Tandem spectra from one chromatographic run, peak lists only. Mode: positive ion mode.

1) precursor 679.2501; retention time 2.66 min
131.059=60; 145.065=72; 245.952=70; 331.047=68; 336.897=57; 337.103=526; 337.160=56; 338.105=254; 349.092=62; 363.151=56; 365.136=999; 366.138=352; 389.013=56; 417.353=56; 418.499=59; 445.236=67; 468.045=68; 469.104=58; 509.382=72; 511.097=70; 512.100=84; 542.045=75; 558.179=95; 578.536=63; 592.709=70; 598.488=65; 614.415=60; 676.242=56

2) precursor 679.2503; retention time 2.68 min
105.029=79; 172.100=124; 219.061=98; 225.051=86; 229.075=91; 274.057=77; 295.048=98; 337.106=649; 338.105=187; 344.154=138; 362.260=81; 365.136=999; 366.140=271; 379.229=89; 392.314=123; 410.131=87; 442.907=82; 459.095=99; 479.126=81; 494.651=81; 500.096=77; 501.101=113; 524.152=109; 530.535=103; 560.671=92; 568.656=91; 582.325=123; 583.059=96

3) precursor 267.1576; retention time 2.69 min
95.061=127; 98.073=127; 111.117=129; 113.964=127; 129.053=180; 131.085=162; 157.088=140; 172.098=164; 186.060=140; 217.073=186; 221.104=164; 221.158=140; 224.035=132; 225.081=145; 226.105=127; 227.141=156; 228.179=180; 230.063=154; 231.104=167; 232.151=127; 233.076=151; 236.115=140; 237.063=143; 243.053=143; 249.115=224; 265.055=164; 265.145=137; 267.158=999

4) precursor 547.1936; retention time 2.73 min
83.083=127; 116.964=121; 207.039=119; 221.054=169; 232.961=107; 233.080=196; 267.061=123; 277.054=104; 309.083=111; 319.076=119; 329.119=117; 337.105=999; 338.109=299; 346.189=169; 358.666=102; 365.135=146; 389.669=142; 406.242=113; 410.058=105; 432.740=121; 453.209=107; 475.070=107; 491.234=142; 508.942=111; 515.476=136; 534.494=136; 537.067=117; 544.608=107

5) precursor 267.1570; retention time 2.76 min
99.038=223; 99.082=263; 101.063=263; 123.117=236; 127.847=236; 135.077=241; 143.084=223; 144.104=250; 147.054=250; 149.935=259; 159.078=263; 170.073=350; 172.139=236; 189.102=250; 193.997=268; 203.079=327; 208.127=313; 209.072=281; 211.265=331; 224.068=250; 231.137=241; 236.069=232; 245.157=250; 249.114=459; 249.139=522; 255.055=291; 263.087=232; 267.156=999

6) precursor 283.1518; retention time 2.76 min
93.067=174; 99.044=280; 101.071=168; 131.107=203; 135.112=174; 142.092=168; 142.979=210; 149.101=180; 150.861=193; 151.045=193; 177.128=177; 181.042=174; 183.167=184; 197.010=200; 207.106=190; 211.092=210; 217.020=219; 223.090=174; 229.068=164; 243.054=184; 251.145=206; 253.062=164; 259.084=210; 265.025=245; 265.143=409; 266.146=174; 281.146=174; 283.151=999

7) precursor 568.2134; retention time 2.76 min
143.110=125; 172.096=167; 201.092=117; 212.067=132; 222.129=119; 227.060=115; 251.045=119; 251.126=127; 254.101=184; 255.132=188; 282.143=121; 307.024=123; 309.128=125; 310.091=119; 328.073=136; 329.108=119; 335.155=111; 337.104=999; 337.255=123; 338.104=201; 352.111=115; 354.099=132; 365.129=194; 366.128=125; 442.840=123; 458.154=142; 482.683=150; 519.516=140

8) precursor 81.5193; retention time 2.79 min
79.018=999

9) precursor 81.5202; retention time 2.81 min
79.019=999

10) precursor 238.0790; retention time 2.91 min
97.987=172; 105.033=197; 105.075=213; 117.093=213; 127.037=207; 127.057=216; 153.042=185; 158.076=182; 163.076=720; 165.084=157; 165.992=144; 169.049=332; 170.806=172; 176.074=204; 177.020=166; 177.122=166; 187.065=172; 189.052=147; 193.098=147; 195.056=188; 197.086=160; 219.080=166; 220.109=153; 220.139=222; 221.069=200; 221.107=172; 235.083=150; 238.077=999

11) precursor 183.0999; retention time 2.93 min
84.963=220; 97.070=145; 109.031=145; 119.037=164; 119.087=173; 121.039=145; 123.043=326; 123.080=195; 131.976=145; 136.075=153; 137.099=167; 138.000=159; 141.959=334; 147.081=237; 154.065=147; 159.073=156; 159.970=150; 160.075=192; 160.977=153; 161.052=181; 162.073=161; 164.043=189; 165.066=161; 167.103=206; 170.108=181; 173.064=175; 173.093=273; 183.097=999

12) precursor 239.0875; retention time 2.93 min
105.033=198; 121.041=182; 122.060=153; 125.097=268; 127.036=549; 129.069=140; 133.061=156; 133.100=137; 152.976=176; 163.074=393; 167.118=214; 169.044=176; 170.047=297; 177.118=214; 179.113=310; 181.104=188; 195.132=211; 196.063=179; 197.008=153; 197.044=204; 201.125=147; 202.945=134; 208.104=192; 209.084=207; 211.057=188; 222.164=163; 235.087=204; 239.087=999

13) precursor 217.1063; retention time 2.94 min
86.923=137; 100.030=244; 106.038=150; 115.977=139; 136.052=174; 139.076=123; 139.107=155; 147.064=121; 155.076=142; 157.016=158; 157.128=166; 158.077=166; 160.994=137; 162.988=123; 164.984=177; 173.079=316; 179.001=147; 181.088=166; 183.094=137; 189.091=163; 189.838=118; 194.052=204; 197.097=145; 199.145=137; 200.095=155; 200.903=169; 204.057=313; 217.106=999

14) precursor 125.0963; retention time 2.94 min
84.959=999; 84.973=151; 93.026=706; 105.071=434; 107.085=717; 112.965=404; 113.032=192; 125.094=959

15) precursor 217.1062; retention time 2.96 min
87.056=363; 95.089=528; 96.087=350; 105.035=573; 125.981=299; 137.032=382; 139.112=375; 146.999=382; 156.105=293; 157.140=312; 158.021=325; 160.034=496; 164.064=299; 164.989=401; 172.037=395; 173.084=420; 174.057=337; 181.085=305; 186.074=407; 188.072=496; 191.056=337; 193.037=325; 194.030=395; 195.047=687; 201.089=318; 201.137=484; 206.073=344; 217.107=999

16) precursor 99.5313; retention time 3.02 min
79.020=513; 88.022=290; 91.026=351; 97.027=999

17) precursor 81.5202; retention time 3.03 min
79.019=999; 79.521=603

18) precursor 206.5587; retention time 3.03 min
79.057=392; 85.064=288; 97.066=267; 105.033=999; 106.038=235; 107.049=241; 117.039=298; 120.109=350; 123.080=277; 124.875=324; 149.096=220; 156.051=361; 162.101=230; 163.031=230; 164.987=251; 165.959=152; 165.997=235; 167.070=214; 188.059=429; 195.045=340; 196.049=267; 196.082=371; 197.008=178; 200.990=220; 203.096=324; 204.049=261

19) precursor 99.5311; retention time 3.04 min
79.016=573; 88.024=566; 88.053=126; 90.006=454; 91.026=412; 97.030=999

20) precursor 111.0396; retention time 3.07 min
88.021=723; 89.039=441; 96.007=365; 97.027=999; 97.989=282; 99.014=413; 109.025=379; 109.039=324

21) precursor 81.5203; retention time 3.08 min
79.018=999; 79.625=509

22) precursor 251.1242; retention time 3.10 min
81.069=551; 105.032=873; 117.094=735; 119.113=655; 127.044=609; 137.088=609; 147.083=609; 155.130=643; 159.028=517; 171.084=723; 172.105=666; 177.057=562; 185.045=723; 190.013=735; 195.129=827; 198.991=609; 203.981=539; 207.016=586; 211.101=574; 215.106=517; 218.052=735; 229.017=758; 230.093=586; 233.917=678; 234.153=539; 235.141=643; 249.121=678; 251.126=999

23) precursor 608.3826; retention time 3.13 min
133.089=204; 163.075=154; 186.115=159; 202.979=166; 221.096=148; 267.157=999; 268.160=350; 268.207=151; 269.132=161; 291.096=161; 291.148=224; 293.081=166; 293.132=201; 303.124=164; 305.049=148; 325.202=239; 337.105=206; 365.132=279; 366.133=330; 381.062=151; 385.426=156; 405.121=151; 418.076=171; 475.109=151; 495.443=169; 548.121=214; 591.365=292; 608.389=322

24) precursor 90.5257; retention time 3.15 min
77.037=230; 79.018=999; 79.098=77; 80.007=145; 88.024=973

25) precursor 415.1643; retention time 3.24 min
92.905=86; 120.083=91; 133.089=91; 141.089=86; 149.084=97; 171.103=90; 179.035=132; 191.039=125; 193.054=96; 199.117=98; 209.050=297; 215.272=89; 223.096=87; 227.059=559; 228.062=83; 235.096=86; 245.069=657; 246.071=225; 263.082=627; 264.080=170; 271.083=90; 279.116=86; 323.159=93; 339.376=96; 356.122=108; 393.718=120; 413.206=84; 415.163=999

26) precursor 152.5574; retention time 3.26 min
92.061=614; 93.070=828; 97.994=913; 105.035=585; 107.084=685; 121.026=999; 122.036=742; 124.989=785; 129.019=714; 135.080=928; 135.119=114; 138.051=970; 139.004=614

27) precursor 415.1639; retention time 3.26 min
128.115=102; 149.060=102; 179.063=104; 181.048=125; 191.100=117; 209.048=136; 211.017=102; 216.081=112; 219.072=112; 224.827=175; 227.060=509; 245.072=324; 247.063=117; 259.087=110; 263.081=559; 264.083=151; 265.119=110; 267.130=132; 268.089=117; 275.124=162; 281.092=106; 288.129=106; 291.178=117; 320.113=112; 320.163=157; 392.186=106; 392.687=164; 415.167=999

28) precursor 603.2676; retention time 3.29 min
154.025=75; 158.996=75; 209.046=114; 227.058=211; 228.063=159; 245.071=190; 261.104=77; 263.080=424; 265.137=104; 268.091=105; 291.120=210; 293.141=77; 309.230=97; 319.123=90; 321.176=94; 323.186=74; 365.133=179; 407.678=90; 413.145=94; 415.102=99; 415.165=999; 416.170=183; 417.164=107; 433.175=130; 517.168=109; 541.189=100; 549.345=81; 561.542=74

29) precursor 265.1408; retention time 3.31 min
99.044=123; 121.063=143; 121.100=121; 125.064=190; 128.061=121; 129.089=178; 135.080=145; 137.057=150; 140.961=141; 154.994=128; 155.103=138; 157.075=153; 169.085=148; 176.085=121; 180.072=126; 187.114=143; 189.127=296; 208.104=160; 223.137=128; 224.089=143; 225.140=128; 241.056=141; 248.102=128; 249.151=143; 252.130=180; 263.087=128; 263.110=128; 265.139=999

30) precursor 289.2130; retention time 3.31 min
78.067=82; 107.051=97; 108.942=87; 113.062=82; 123.119=84; 137.106=105; 151.071=111; 164.036=102; 170.154=999; 171.157=203; 179.113=85; 194.091=88; 195.023=84; 203.073=82; 211.124=84; 219.099=85; 225.048=82; 243.048=100; 249.079=96; 249.100=108; 259.126=103; 263.078=85; 268.093=85; 269.051=84; 271.117=117; 272.132=126; 276.085=84; 289.211=229

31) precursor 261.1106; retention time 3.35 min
84.956=81; 123.080=83; 124.993=95; 139.077=145; 147.112=93; 151.047=104; 152.998=80; 162.008=85; 163.114=106; 166.102=93; 176.069=88; 176.117=88; 179.135=93; 181.056=87; 183.139=92; 207.045=90; 207.096=99; 208.140=83; 209.150=95; 212.064=87; 215.057=88; 218.990=106; 227.162=90; 236.075=97; 238.034=92; 245.061=92; 251.101=83; 261.113=999

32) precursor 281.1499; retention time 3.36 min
91.052=197; 93.069=212; 95.082=208; 98.975=238; 99.080=227; 107.049=999; 137.130=235; 148.076=212; 149.062=223; 153.055=201; 158.076=257; 161.098=235; 187.112=454; 193.051=208; 195.079=201; 197.108=235; 215.051=246; 228.035=223; 236.100=216; 242.026=208; 244.113=246; 263.094=223; 263.161=257; 265.139=276; 268.096=904; 270.105=223; 273.163=223; 276.141=212

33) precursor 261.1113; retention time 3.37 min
93.069=629; 97.070=629; 105.033=916; 125.062=657; 135.119=670; 143.939=712; 147.114=944; 152.104=821; 153.126=793; 166.130=752; 180.011=684; 183.141=670; 184.137=807; 186.108=889; 189.110=739; 194.083=999; 199.067=739; 204.026=766; 215.188=657; 221.045=848; 221.076=739; 229.089=848; 229.168=903; 237.109=930; 239.121=712; 240.079=670; 243.128=903; 251.093=629

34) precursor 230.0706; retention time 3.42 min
100.991=33; 105.033=310; 106.038=53; 125.066=38; 137.105=46; 145.017=84; 149.060=120; 150.065=144; 151.069=35; 152.046=35; 160.991=115; 161.992=84; 163.027=97; 163.054=51; 172.097=51; 175.919=44; 178.051=34; 179.000=174; 180.007=54; 181.037=45; 197.011=93; 207.051=53; 211.079=36; 212.103=62; 215.024=122; 220.083=34; 225.064=39; 230.070=999

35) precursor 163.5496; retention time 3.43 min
97.996=293; 105.034=999; 105.126=42; 118.022=200; 119.002=200; 119.049=171; 122.021=271; 123.053=116; 129.039=193; 136.147=161; 137.009=103; 139.982=161; 145.018=180; 148.054=213; 149.060=168; 152.051=264; 153.013=180; 153.067=180; 161.065=213

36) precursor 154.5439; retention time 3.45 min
83.088=171; 91.052=188; 95.088=171; 97.025=226; 99.941=62; 100.992=370; 105.033=999; 106.038=325; 107.039=168; 109.101=914; 109.131=62; 109.884=106; 111.081=222; 113.962=140; 119.003=387; 119.083=195; 120.030=168; 125.024=161; 127.107=168; 131.946=171; 131.976=212; 132.974=168; 137.095=215; 143.003=147; 143.039=192; 144.063=222; 145.017=811; 152.038=185

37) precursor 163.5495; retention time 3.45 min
91.056=140; 95.080=133; 105.033=999; 115.005=140; 116.979=228; 121.977=165; 122.967=162; 128.050=149; 129.159=222; 130.984=149; 131.981=241; 135.082=127; 136.103=200; 136.145=181; 137.070=146; 137.091=108; 139.982=539; 140.982=155; 141.975=162; 143.058=152; 143.105=146; 145.013=171; 147.083=190; 148.076=174; 149.979=98; 157.016=187; 160.069=168

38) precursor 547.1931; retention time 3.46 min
108.055=28; 161.014=31; 233.078=243; 267.129=33; 270.037=28; 285.057=57; 290.015=36; 300.158=27; 303.100=33; 306.676=27; 319.061=30; 319.139=28; 337.105=999; 337.165=34; 337.671=32; 338.108=254; 339.114=58; 339.180=41; 355.117=28; 359.163=27; 365.140=36; 382.166=33; 384.166=30; 413.099=29; 464.173=34; 482.268=33; 490.195=29; 509.202=35

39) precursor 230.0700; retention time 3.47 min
87.047=107; 99.082=107; 101.057=111; 105.034=437; 125.094=237; 135.122=172; 147.899=106; 148.960=130; 149.058=107; 155.103=115; 159.065=130; 160.992=252; 163.085=106; 164.031=111; 175.044=130; 180.999=100; 181.041=128; 189.106=106; 193.162=133; 197.010=367; 202.210=102; 207.050=104; 208.067=133; 211.109=120; 212.104=163; 214.069=109; 220.091=122; 230.071=999

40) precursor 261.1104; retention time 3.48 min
102.061=495; 105.034=523; 124.116=476; 125.099=751; 137.081=485; 143.105=571; 143.994=599; 163.069=495; 169.036=561; 181.119=876; 182.111=485; 185.129=561; 186.085=504; 186.115=990; 187.127=609; 188.034=523; 189.088=628; 203.130=514; 204.052=542; 207.139=504; 209.159=523; 210.065=466; 216.075=599; 219.093=495; 227.127=932; 230.072=999; 243.124=599; 243.166=847

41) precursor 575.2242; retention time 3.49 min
160.987=61; 192.841=63; 195.042=61; 209.098=58; 214.092=56; 233.079=168; 235.074=56; 261.116=94; 262.113=57; 263.119=61; 301.086=59; 309.129=60; 316.177=65; 326.911=89; 337.102=139; 337.196=62; 351.185=77; 364.264=67; 365.046=65; 365.137=999; 365.201=195; 366.142=197; 368.218=101; 385.188=60; 416.667=64; 421.159=57; 434.848=59; 447.185=60

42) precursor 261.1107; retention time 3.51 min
111.039=120; 124.116=139; 125.093=115; 136.138=153; 143.995=144; 149.065=151; 162.018=132; 186.111=137; 187.134=118; 192.047=151; 209.063=137; 215.024=120; 215.100=139; 217.017=122; 222.063=118; 222.932=144; 225.968=118; 227.129=290; 231.110=127; 232.104=170; 238.034=139; 239.118=118; 241.109=146; 241.130=148; 243.023=132; 252.120=130; 255.843=132; 261.113=999

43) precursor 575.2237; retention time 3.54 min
105.033=131; 179.076=94; 191.037=80; 211.055=95; 218.117=83; 228.137=85; 231.156=86; 233.082=137; 251.142=110; 261.108=226; 263.124=80; 265.074=89; 267.088=88; 290.219=82; 301.103=80; 303.090=80; 317.207=103; 336.182=80; 337.106=155; 338.119=141; 359.216=100; 363.179=107; 365.135=999; 366.137=266; 367.137=103; 396.234=92; 498.363=85; 573.349=109

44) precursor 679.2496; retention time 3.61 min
163.108=92; 177.062=124; 182.047=111; 183.030=104; 192.075=96; 251.795=92; 253.081=101; 261.120=96; 303.949=98; 331.142=96; 335.152=111; 337.104=579; 338.108=161; 353.011=94; 359.115=104; 363.187=141; 365.138=999; 365.188=261; 365.248=103; 366.143=225; 367.224=92; 369.035=96; 435.188=116; 485.067=91; 535.216=94; 617.243=98; 624.351=99; 632.795=111

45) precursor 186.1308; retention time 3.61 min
85.065=252; 91.052=272; 93.071=213; 97.099=218; 98.065=307; 121.028=223; 121.105=920; 125.017=376; 127.091=228; 129.851=218; 137.033=470; 139.113=876; 143.996=292; 145.062=252; 145.104=470; 146.022=267; 146.099=213; 158.011=267; 162.010=282; 163.030=356; 163.116=999; 163.939=252; 165.071=262; 169.091=307; 171.043=252; 175.089=321; 182.134=228; 186.132=856

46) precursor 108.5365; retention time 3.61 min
86.006=931; 97.985=203; 99.945=406; 106.042=999

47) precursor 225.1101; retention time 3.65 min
93.073=339; 99.042=373; 105.031=293; 106.036=362; 110.072=281; 114.090=327; 123.084=488; 123.113=356; 127.075=758; 150.062=293; 151.047=390; 165.076=362; 175.084=281; 177.086=327; 184.100=304; 186.010=299; 190.093=327; 194.090=327; 197.161=333; 198.086=299; 201.041=293; 201.983=344; 206.067=362; 209.113=304; 209.157=402; 215.086=316; 222.019=327; 225.113=999

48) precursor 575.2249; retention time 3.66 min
91.062=217; 105.035=195; 227.060=156; 233.078=321; 239.116=170; 249.105=159; 257.047=162; 261.110=379; 289.089=170; 290.168=189; 304.178=184; 334.108=239; 337.101=370; 337.153=165; 338.109=233; 339.113=170; 341.243=173; 363.935=156; 364.196=176; 365.136=999; 366.140=730; 405.173=195; 414.186=167; 478.722=173; 485.164=165; 526.508=162; 539.258=162; 568.855=154

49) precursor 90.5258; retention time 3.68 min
78.995=281; 79.019=999; 88.007=442; 88.023=823

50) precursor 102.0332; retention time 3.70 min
79.018=716; 82.022=133; 83.017=140; 88.022=999; 89.081=90; 90.031=148; 91.026=123; 92.076=35; 92.101=140; 95.912=143; 97.028=428; 97.044=238; 97.123=68; 99.021=133; 100.029=133

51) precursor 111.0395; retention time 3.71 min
79.018=250; 87.006=589; 87.928=450; 88.023=989; 88.927=569; 96.044=380; 97.029=999; 98.894=130; 99.010=689; 100.018=500

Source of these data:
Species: Homo sapiens
Instrument: maXis (Bruker Daltonics maXis series)
Preparation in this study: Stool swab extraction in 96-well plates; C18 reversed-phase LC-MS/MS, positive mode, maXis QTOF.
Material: human stool
Study: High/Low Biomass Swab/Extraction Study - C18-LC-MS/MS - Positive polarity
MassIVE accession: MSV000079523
